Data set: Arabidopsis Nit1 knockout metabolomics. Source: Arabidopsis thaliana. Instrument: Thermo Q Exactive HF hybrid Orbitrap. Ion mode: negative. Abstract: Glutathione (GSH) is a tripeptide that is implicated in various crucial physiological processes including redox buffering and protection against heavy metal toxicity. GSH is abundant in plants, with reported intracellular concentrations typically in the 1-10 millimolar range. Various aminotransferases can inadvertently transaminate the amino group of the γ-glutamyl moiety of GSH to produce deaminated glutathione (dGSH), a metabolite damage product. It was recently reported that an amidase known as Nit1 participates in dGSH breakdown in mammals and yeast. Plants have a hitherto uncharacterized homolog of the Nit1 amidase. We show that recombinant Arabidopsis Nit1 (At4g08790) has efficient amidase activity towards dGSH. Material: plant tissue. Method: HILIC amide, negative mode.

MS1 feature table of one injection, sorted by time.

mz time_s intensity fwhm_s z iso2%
195.810 272 6.0e5 7 - -
199.804 272 3.8e5 5 - -
112.984 272 3.7e5 6 - -
280.083 272 2.5e5 8 1 -
299.077 273 4.5e5 7 1 -
85.028 274 9.7e5 3 - -
89.023 274 7.9e5 3 - -
100.003 274 8.4e5 3 - -
72.992 274 7.3e5 3 - -
128.958 274 3.5e5 7 - -
190.928 275 5.3e5 17 - -
323.098 276 1.0e6 6 1 -
100.932 276 7.8e5 5 - -
311.135 276 2.6e6 7 1 2
187.860 276 9.9e5 10 - -
214.880 276 6.6e5 7 - -
189.857 276 6.5e5 11 - -
146.938 276 4.8e5 17 - -
162.939 276 3.1e5 12 - -
322.094 277 4.9e5 11 - -
146.965 277 4.8e5 14 - -
167.055 277 2.7e6 4 1 -
83.013 278 7.4e5 3 - -
325.114 278 8.7e5 8 1 -
130.050 278 5.4e5 3 1 -
239.077 279 3.7e6 5 1 -
130.022 279 8.9e5 2 - -
136.862 280 4.9e5 20 - -
208.985 280 3.5e6 4 - -
83.013 280 3.2e6 3 1 -
101.023 280 2.5e6 6 - -
147.029 280 2.2e6 4 1 -
385.151 280 2.1e6 3 1 -
122.975 280 1.9e6 4 - -
132.867 280 1.8e6 5 - -
115.002 280 1.7e6 4 - -
210.983 280 1.4e6 3 - -
73.028 280 1.2e6 5 - -
287.005 280 1.1e6 4 - -
100.003 280 1.0e6 8 - -
100.932 280 9.3e5 7 - -
116.927 280 8.7e5 19 - -
72.992 280 8.4e5 10 - -
400.945 280 8.3e5 4 1 -
127.003 280 6.8e5 4 - -
291.072 280 6.5e5 18 - -
418.136 280 6.1e5 6 - -
245.007 280 5.4e5 3 - -
373.022 280 5.3e5 3 - -
256.046 280 5.2e5 4 - -
155.034 280 4.9e5 4 - -
174.016 280 4.7e5 3 - -
88.987 280 4.4e5 4 - -
313.057 280 4.4e5 8 - -
189.003 280 4.1e5 4 - -
68.997 280 3.9e5 6 - -
290.945 280 3.4e5 5 - -
130.997 280 3.3e5 3 - -
154.014 280 3.2e5 3 - -
122.024 280 3.2e5 7 - -
86.758 280 3.2e5 4 - -
284.041 280 3.0e5 2 - -
154.998 280 2.9e5 4 - -
447.959 280 2.9e5 3 - -
359.135 280 2.8e5 3 - -
228.929 280 2.8e5 4 - -
194.045 280 2.7e5 2 - -
88.039 280 2.6e5 3 - -
94.029 280 2.6e5 3 - -
165.040 280 2.5e5 4 - -
87.007 281 1.1e6 4 - -
86.756 281 5.2e5 4 - -
67.018 281 3.6e5 5 - -
240.997 281 3.4e5 6 - -
275.041 281 9.9e5 3 - -
322.078 281 7.9e5 5 - -
166.995 281 3.6e5 7 - -
175.012 282 1.6e6 4 - -
124.987 282 1.5e6 4 - -
391.033 282 1.3e6 3 1 -
230.997 282 7.2e5 4 - -
113.990 282 6.8e5 6 - -
182.969 282 6.6e5 5 - -
176.027 282 4.9e5 4 - -
146.017 282 4.6e5 4 - -
170.993 282 4.2e5 3 - -
259.119 282 4.1e5 4 - -
390.037 282 4.0e5 3 - -
256.971 282 3.3e5 4 - -
289.020 282 2.7e5 3 - -
91.002 282 1.9e6 3 - -
281.088 282 1.2e6 5 1 -
112.011 282 1.2e6 5 1 -
130.050 282 1.0e6 5 - -
63.503 282 7.6e5 7 - -
63.505 282 4.4e5 9 - -
133.013 282 4.2e5 9 - -
142.991 282 3.5e5 3 - -
359.099 282 3.0e5 3 - -
172.965 282 5.9e5 6 - -
